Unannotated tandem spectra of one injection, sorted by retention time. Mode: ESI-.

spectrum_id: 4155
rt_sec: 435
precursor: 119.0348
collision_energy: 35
data:
  59.014: 100

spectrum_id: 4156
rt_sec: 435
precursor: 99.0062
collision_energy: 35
data:
  55.373: 2
  59.014: 100
  59.220: 2
  70.117: 2
  82.702: 2
  89.034: 2
  91.815: 2

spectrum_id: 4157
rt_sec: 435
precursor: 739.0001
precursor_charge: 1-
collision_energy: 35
data:
  59.014: 17
  141.016: 47
  164.978: 2
  182.988: 1
  246.981: 100
  247.984: 1
  270.942: 4
  328.984: 69
  352.945: 6
  410.987: 64
  411.990: 1
  434.948: 4
  492.990: 11
  516.952: 1
  574.993: 2

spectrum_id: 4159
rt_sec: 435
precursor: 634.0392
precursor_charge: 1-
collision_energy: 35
data:
  59.014: 25
  60.017: 2
  141.016: 100
  142.020: 20
  143.021: 1
  223.020: 14
  224.023: 5
  246.981: 8
  305.023: 18
  306.026: 12
  328.984: 5
  387.026: 4
  388.029: 5
  410.986: 3

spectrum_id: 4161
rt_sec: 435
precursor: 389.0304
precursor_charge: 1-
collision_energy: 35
data:
  59.014: 76
  60.017: 6
  61.018: 9
  99.006: 2
  127.001: 8
  141.016: 100
  142.020: 18
  143.021: 26
  143.107: 1
  181.009: 2
  223.019: 3
  225.024: 2

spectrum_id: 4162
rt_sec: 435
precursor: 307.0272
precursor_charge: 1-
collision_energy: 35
data:
  59.014: 100
  60.017: 9
  61.018: 20
  99.006: 2
  127.001: 4
  141.016: 46
  142.020: 10
  143.021: 24
  143.107: 2

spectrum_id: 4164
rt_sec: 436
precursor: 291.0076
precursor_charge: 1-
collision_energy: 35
data:
  59.014: 100
  127.001: 91
  141.016: 45

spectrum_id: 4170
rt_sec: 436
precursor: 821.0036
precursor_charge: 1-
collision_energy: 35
data:
  59.013: 12
  141.016: 42
  164.978: 2
  223.020: 1
  246.981: 100
  270.942: 3
  328.984: 74
  352.945: 5
  410.987: 67
  434.948: 4
  492.990: 19
  516.951: 1
  574.993: 10
  598.954: 1
  656.995: 1

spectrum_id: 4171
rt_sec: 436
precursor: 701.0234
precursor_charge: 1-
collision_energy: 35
data:
  59.013: 22
  127.001: 50
  141.016: 100
  142.020: 1
  209.004: 13
  223.020: 17
  291.007: 27
  305.023: 26
  373.010: 16
  387.026: 10
  455.013: 2
  469.027: 1

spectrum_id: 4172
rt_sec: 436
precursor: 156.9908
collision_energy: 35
data:
  59.014: 100

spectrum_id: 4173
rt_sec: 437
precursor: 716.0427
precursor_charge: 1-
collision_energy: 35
data:
  59.014: 21
  60.017: 2
  141.016: 100
  142.020: 19
  223.020: 16
  224.023: 6
  246.981: 3
  305.023: 26
  306.026: 12
  328.983: 2
  387.026: 12
  388.029: 8
  410.987: 2
  469.029: 1
  470.031: 1

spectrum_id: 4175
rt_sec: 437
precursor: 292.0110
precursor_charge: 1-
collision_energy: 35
data:
  57.973: 1
  59.014: 100
  60.017: 26
  65.953: 1
  83.873: 1
  90.046: 1
  126.957: 1
  127.001: 62
  128.004: 26
  141.016: 22
  142.020: 16
  184.822: 1
  190.101: 1

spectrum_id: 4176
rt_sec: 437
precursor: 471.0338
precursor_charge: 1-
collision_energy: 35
data:
  59.014: 44
  60.017: 3
  61.018: 4
  127.001: 5
  141.016: 100
  142.020: 14
  143.021: 17
  181.009: 1
  223.020: 9
  224.023: 2
  225.024: 3
  246.981: 18
  263.012: 4
  305.022: 2
  307.027: 2
  328.984: 12
  345.014: 1

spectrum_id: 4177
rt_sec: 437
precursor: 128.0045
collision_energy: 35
data:
  59.014: 100
  60.017: 17

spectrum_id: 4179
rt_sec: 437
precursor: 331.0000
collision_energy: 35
data:
  59.013: 69
  70.024: 1
  84.990: 3
  99.006: 5
  127.001: 100
  141.016: 54
  150.009: 1
  166.983: 2
  166.993: 2
  172.839: 1

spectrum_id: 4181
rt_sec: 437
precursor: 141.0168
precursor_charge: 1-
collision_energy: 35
data:
  59.013: 100

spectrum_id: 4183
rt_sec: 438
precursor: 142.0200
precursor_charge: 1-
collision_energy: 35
data:
  59.014: 100
  60.017: 20

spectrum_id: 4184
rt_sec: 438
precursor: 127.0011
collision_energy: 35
data:
  59.014: 100

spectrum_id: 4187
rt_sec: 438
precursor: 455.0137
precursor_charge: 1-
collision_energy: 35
data:
  59.014: 48
  127.001: 98
  128.004: 1
  141.017: 100
  142.020: 1
  209.004: 12
  223.020: 8
  291.007: 6
  305.023: 2

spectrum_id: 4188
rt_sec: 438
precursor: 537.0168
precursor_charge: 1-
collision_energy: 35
data:
  59.014: 28
  127.001: 75
  141.016: 100
  142.020: 2
  209.004: 16
  223.020: 13
  291.007: 20
  305.023: 10
  373.010: 3

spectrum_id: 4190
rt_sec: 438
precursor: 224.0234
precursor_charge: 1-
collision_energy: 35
data:
  59.014: 100
  60.017: 33
  141.017: 11
  142.020: 12

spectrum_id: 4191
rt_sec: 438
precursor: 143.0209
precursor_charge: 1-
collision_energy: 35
data:
  59.014: 100
  60.017: 23
  60.993: 2
  61.018: 42
  99.006: 5

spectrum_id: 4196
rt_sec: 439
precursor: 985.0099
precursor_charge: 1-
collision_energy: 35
data:
  59.013: 10
  141.016: 47
  164.978: 2
  223.020: 3
  246.981: 100
  270.941: 3
  305.023: 4
  328.984: 83
  329.986: 1
  352.945: 7
  387.026: 1
  410.987: 57
  434.947: 5
  492.990: 24
  516.951: 2
  574.993: 28
  656.996: 14
  738.996: 3

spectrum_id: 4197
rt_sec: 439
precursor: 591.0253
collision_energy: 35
data:
  59.013: 24
  99.006: 1
  127.001: 1
  141.016: 100
  142.019: 2
  181.009: 2
  223.020: 14
  246.981: 12
  263.012: 9
  305.023: 10
  328.984: 9
  345.015: 12
  387.026: 2
  410.985: 2
  427.018: 1

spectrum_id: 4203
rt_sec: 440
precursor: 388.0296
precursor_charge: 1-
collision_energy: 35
data:
  59.014: 76
  60.017: 11
  141.017: 100
  142.020: 37
  143.021: 3
  223.020: 3
  224.023: 2

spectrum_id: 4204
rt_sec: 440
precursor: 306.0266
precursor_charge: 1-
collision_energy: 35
data:
  59.014: 100
  60.017: 21
  61.018: 1
  141.017: 46
  142.020: 27
  143.021: 1

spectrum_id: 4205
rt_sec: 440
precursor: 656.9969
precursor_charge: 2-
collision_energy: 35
data:
  59.014: 8
  141.016: 41
  164.978: 1
  246.981: 100
  247.984: 1
  270.942: 5
  328.984: 73
  329.987: 1
  352.945: 15
  410.987: 65
  411.990: 2
  434.948: 12
  492.990: 9
  516.951: 5
  574.993: 1
  598.954: 3
  680.957: 2
  762.961: 2

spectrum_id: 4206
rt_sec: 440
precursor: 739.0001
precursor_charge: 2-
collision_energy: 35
data:
  59.014: 7
  141.016: 37
  164.978: 1
  223.020: 2
  246.981: 100
  270.942: 2
  328.984: 87
  329.987: 2
  352.945: 11
  410.987: 74
  411.990: 1
  434.948: 10
  492.990: 24
  516.951: 4
  574.993: 12
  598.954: 3
  656.997: 1
  680.956: 1

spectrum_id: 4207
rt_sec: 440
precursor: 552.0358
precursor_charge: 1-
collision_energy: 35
data:
  59.014: 28
  60.017: 3
  141.017: 100
  142.020: 23
  143.021: 2
  223.020: 15
  224.023: 7
  246.981: 6
  305.023: 11
  306.026: 8
  328.984: 5
  345.015: 1
  388.029: 1
  410.987: 2

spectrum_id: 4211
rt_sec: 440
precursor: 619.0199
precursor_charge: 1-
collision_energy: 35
data:
  59.013: 25
  127.001: 62
  141.016: 100
  142.020: 1
  209.004: 12
  223.020: 13
  291.007: 24
  305.023: 17
  373.010: 9
  387.026: 4

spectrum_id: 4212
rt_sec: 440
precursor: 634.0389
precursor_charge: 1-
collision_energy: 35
data:
  59.014: 26
  60.017: 3
  141.016: 100
  142.020: 23
  223.020: 14
  224.023: 6
  246.981: 7
  305.023: 19
  306.026: 13
  328.984: 5
  387.026: 5
  388.029: 5
  410.987: 3

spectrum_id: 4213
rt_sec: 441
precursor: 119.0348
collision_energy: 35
data:
  59.014: 100

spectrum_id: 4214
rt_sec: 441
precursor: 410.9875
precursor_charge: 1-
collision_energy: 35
data:
  59.014: 40
  141.016: 60
  164.978: 3
  182.988: 3
  246.981: 100
  247.984: 2
  328.984: 15

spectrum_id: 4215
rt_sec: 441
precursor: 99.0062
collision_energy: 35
data:
  51.021: 2
  54.902: 1
  59.014: 100
  93.961: 1

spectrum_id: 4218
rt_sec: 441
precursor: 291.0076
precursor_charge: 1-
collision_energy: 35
data:
  59.014: 100
  127.001: 72
  141.016: 35

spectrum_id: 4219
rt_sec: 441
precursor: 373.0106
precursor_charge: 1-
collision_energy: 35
data:
  59.014: 64
  127.001: 100
  128.004: 1
  141.017: 77
  142.020: 1
  209.004: 4
  223.020: 2

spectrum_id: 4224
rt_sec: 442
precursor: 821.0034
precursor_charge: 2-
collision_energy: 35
data:
  59.014: 6
  141.016: 34
  223.019: 2
  246.981: 96
  270.943: 1
  305.023: 2
  328.984: 100
  329.986: 1
  352.945: 7
  410.987: 76
  434.948: 9
  492.990: 31
  516.951: 3
  574.993: 28
  598.955: 2
  656.996: 9
  680.955: 1

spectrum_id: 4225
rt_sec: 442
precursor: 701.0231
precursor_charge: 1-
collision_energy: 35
data:
  59.014: 23
  127.001: 53
  141.016: 100
  209.004: 11
  223.020: 17
  291.007: 27
  305.023: 26
  373.010: 17
  387.026: 11
  455.013: 2

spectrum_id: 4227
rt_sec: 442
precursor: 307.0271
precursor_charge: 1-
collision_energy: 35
data:
  59.014: 100
  60.017: 13
  61.018: 25
  99.006: 1
  127.001: 3
  141.016: 44
  142.020: 11
  143.021: 25
  143.107: 2

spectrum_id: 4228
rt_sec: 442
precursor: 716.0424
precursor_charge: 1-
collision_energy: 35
data:
  59.014: 22
  60.017: 2
  141.016: 100
  142.020: 19
  223.020: 17
  224.023: 6
  246.981: 3
  305.023: 27
  306.026: 13
  328.984: 2
  387.026: 11
  388.029: 8
  410.987: 2
  469.029: 1
  470.032: 1

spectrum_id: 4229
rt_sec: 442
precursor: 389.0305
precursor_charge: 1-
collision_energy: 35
data:
  59.014: 76
  60.017: 7
  61.018: 11
  99.006: 2
  127.001: 4
  141.016: 100
  142.020: 20
  143.021: 30
  143.107: 1
  181.009: 1
  223.020: 3
  225.024: 2

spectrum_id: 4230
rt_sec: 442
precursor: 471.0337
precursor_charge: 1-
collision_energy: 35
data:
  59.014: 44
  60.017: 3
  61.018: 4
  127.001: 3
  141.016: 100
  142.020: 15
  143.021: 19
  223.020: 9
  224.023: 2
  225.024: 3
  246.981: 15
  263.012: 3
  305.022: 2
  307.027: 2
  328.984: 9
  345.016: 1

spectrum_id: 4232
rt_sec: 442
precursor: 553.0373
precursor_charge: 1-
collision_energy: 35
data:
  59.014: 28
  60.017: 1
  61.018: 2
  127.001: 2
  141.016: 100
  142.020: 11
  143.021: 11
  223.020: 12
  224.023: 2
  225.024: 3
  246.981: 32
  263.012: 5
  305.023: 8
  306.026: 3
  307.027: 4
  328.984: 24
  345.015: 4
  410.987: 8

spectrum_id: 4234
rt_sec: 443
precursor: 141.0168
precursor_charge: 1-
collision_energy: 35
data:
  59.014: 100

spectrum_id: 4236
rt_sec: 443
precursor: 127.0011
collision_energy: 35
data:
  59.014: 100

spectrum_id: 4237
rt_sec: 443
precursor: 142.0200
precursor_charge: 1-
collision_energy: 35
data:
  59.014: 100
  60.017: 20

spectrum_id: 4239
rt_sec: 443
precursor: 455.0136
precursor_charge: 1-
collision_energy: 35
data:
  59.014: 47
  127.001: 99
  128.004: 1
  141.016: 100
  142.020: 1
  209.004: 12
  223.020: 8
  291.007: 6
  305.022: 2

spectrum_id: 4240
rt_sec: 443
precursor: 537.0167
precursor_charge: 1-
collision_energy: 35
data:
  59.014: 29
  127.001: 78
  141.016: 100
  142.020: 2
  209.004: 15
  223.020: 13
  291.007: 20
  305.023: 11
  373.010: 2

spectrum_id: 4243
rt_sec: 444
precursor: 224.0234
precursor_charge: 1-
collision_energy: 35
data:
  59.014: 100
  60.017: 34
  141.016: 11
  142.020: 12

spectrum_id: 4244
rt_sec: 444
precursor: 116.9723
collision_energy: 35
data:
  59.013: 100
  73.029: 17
  75.008: 6
  88.293: 6

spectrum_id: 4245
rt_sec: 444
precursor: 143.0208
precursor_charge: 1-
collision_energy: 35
data:
  59.014: 100
  60.017: 24
  60.993: 2
  61.018: 42
  99.006: 5

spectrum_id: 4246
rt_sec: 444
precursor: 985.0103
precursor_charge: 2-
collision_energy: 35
data:
  59.014: 5
  141.016: 41
  142.020: 1
  223.020: 5
  246.981: 78
  305.023: 7
  328.984: 100
  352.945: 5
  387.026: 3
  410.987: 80
  434.947: 9
  492.990: 21
  516.950: 3
  574.993: 30
  598.954: 3
  656.996: 24
  680.954: 2
  738.999: 13

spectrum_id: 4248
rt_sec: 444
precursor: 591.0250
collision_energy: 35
data:
  59.013: 22
  99.006: 1
  127.001: 1
  141.016: 100
  181.009: 2
  223.020: 14
  246.981: 8
  263.012: 10
  305.023: 12
  328.984: 6
  345.015: 11
  387.026: 2
  410.986: 2

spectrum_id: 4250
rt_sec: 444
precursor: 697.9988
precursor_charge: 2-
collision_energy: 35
data:
  59.014: 25
  141.016: 100
  142.020: 5
  223.020: 7
  246.981: 9
  270.942: 17
  305.023: 3
  328.984: 5
  352.945: 57
  353.948: 4
  410.987: 4
  434.948: 54
  435.951: 4
  516.951: 20
  598.954: 18
  680.956: 9
  762.960: 7
  844.962: 4

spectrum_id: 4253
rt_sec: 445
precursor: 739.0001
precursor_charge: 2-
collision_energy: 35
data:
  59.014: 8
  141.016: 40
  223.019: 2
  246.981: 100
  270.942: 3
  305.023: 1
  328.984: 88
  352.945: 13
  410.987: 79
  411.990: 1
  434.948: 13
  492.990: 24
  516.951: 4
  574.993: 12
  598.954: 5
  656.996: 1
  680.956: 2
  762.959: 1

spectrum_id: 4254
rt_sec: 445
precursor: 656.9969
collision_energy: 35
data:
  59.014: 28
  141.016: 65
  142.020: 1
  164.978: 3
  182.988: 2
  188.939: 2
  246.981: 100
  247.984: 1
  270.942: 10
  328.984: 68
  329.987: 1
  352.945: 11
  410.987: 47
  411.990: 1
  434.948: 8
  492.990: 2
  516.950: 2
  598.954: 2

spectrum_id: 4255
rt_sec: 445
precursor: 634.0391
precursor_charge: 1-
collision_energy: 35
data:
  59.014: 26
  60.017: 3
  141.016: 100
  142.020: 22
  143.021: 1
  223.020: 15
  224.023: 6
  246.981: 6
  305.023: 18
  306.026: 12
  328.984: 4
  387.026: 5
  388.029: 5
  410.987: 2

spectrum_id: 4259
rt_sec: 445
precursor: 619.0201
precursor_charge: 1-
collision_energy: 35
data:
  59.014: 26
  127.001: 60
  141.016: 100
  142.020: 1
  209.004: 13
  223.020: 14
  291.007: 25
  305.023: 19
  373.010: 9
  387.026: 4

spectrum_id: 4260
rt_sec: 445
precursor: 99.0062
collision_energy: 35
data:
  53.071: 1
  59.014: 100
  65.889: 1
  69.022: 1
  94.958: 1

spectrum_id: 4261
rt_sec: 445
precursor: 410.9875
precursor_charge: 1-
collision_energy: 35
data:
  59.014: 46
  141.016: 69
  142.020: 1
  164.978: 4
  182.988: 3
  246.981: 100
  247.984: 2
  328.984: 14

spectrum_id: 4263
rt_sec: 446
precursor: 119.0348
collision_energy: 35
data:
  59.014: 100

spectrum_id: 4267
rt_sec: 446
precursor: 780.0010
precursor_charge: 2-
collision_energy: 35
data:
  59.014: 23
  141.016: 100
  142.020: 5
  223.020: 9
  246.981: 10
  270.942: 8
  305.023: 6
  328.984: 6
  352.945: 42
  353.949: 2
  410.986: 4
  434.948: 45
  435.951: 4
  516.951: 18
  598.954: 14
  680.956: 7
  762.958: 3
  926.964: 2

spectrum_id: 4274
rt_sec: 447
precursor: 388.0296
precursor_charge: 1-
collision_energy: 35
data:
  59.014: 73
  60.017: 10
  141.017: 100
  142.020: 37
  143.021: 3
  223.020: 3
  224.023: 2

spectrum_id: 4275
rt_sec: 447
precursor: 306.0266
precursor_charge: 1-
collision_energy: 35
data:
  59.014: 100
  60.017: 21
  141.017: 47
  142.020: 26
  143.021: 1

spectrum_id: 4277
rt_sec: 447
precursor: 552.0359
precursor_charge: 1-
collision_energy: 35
data:
  59.014: 29
  60.017: 3
  141.017: 100
  142.020: 25
  143.021: 1
  223.020: 14
  224.023: 7
  246.981: 5
  305.023: 11
  306.026: 10
  328.984: 4
  387.026: 1
  388.029: 1
  410.987: 1

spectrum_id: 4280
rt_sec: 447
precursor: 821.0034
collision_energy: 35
data:
  59.014: 16
  141.016: 52
  164.978: 2
  223.020: 2
  246.981: 100
  270.942: 4
  305.023: 2
  328.984: 71
  352.945: 8
  410.987: 66
  434.948: 6
  492.990: 21
  516.951: 2
  574.993: 10
  598.953: 1
  656.996: 1

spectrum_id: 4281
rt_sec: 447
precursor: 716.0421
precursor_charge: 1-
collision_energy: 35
data:
  59.014: 23
  60.017: 2
  141.016: 100
  142.020: 19
  143.021: 1
  223.020: 17
  224.023: 6
  246.981: 2
  305.023: 25
  306.026: 13
  328.984: 2
  387.026: 12
  388.029: 8
  410.986: 2
  469.028: 2
  470.032: 1

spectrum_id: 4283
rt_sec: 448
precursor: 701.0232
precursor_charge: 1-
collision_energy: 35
data:
  59.013: 22
  127.001: 51
  141.016: 100
  209.004: 12
  223.020: 17
  291.007: 27
  305.023: 27
  373.010: 15
  387.026: 10
  455.013: 2

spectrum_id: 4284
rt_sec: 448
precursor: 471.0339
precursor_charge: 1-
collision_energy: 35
data:
  59.014: 46
  60.017: 4
  61.018: 4
  127.001: 2
  141.016: 100
  142.020: 15
  143.021: 20
  223.020: 8
  224.023: 2
  225.024: 4
  246.981: 16
  263.012: 3
  305.022: 2
  307.027: 2
  328.984: 8
  345.015: 1

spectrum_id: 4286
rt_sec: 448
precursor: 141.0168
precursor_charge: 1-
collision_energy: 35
data:
  59.014: 100

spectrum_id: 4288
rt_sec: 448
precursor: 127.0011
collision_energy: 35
data:
  59.014: 100

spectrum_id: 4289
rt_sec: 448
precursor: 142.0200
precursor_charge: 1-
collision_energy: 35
data:
  59.014: 100
  60.017: 20

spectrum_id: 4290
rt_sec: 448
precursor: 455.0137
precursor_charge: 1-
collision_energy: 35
data:
  59.014: 49
  127.001: 100
  141.016: 100
  142.020: 1
  209.004: 12
  223.020: 8
  291.007: 7
  305.023: 2

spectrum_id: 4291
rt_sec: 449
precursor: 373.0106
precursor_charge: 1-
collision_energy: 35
data:
  59.014: 65
  127.001: 100
  141.016: 75
  142.020: 1
  209.004: 4
  223.019: 1

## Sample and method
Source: Vibrio cholerae
Instrument: Thermo Fusion Orbitrap
Sample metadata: material: bacterial cells; strain: N16961 background; method: hilic neg; factor: mutanat; sample source: Bacterial origin
Project: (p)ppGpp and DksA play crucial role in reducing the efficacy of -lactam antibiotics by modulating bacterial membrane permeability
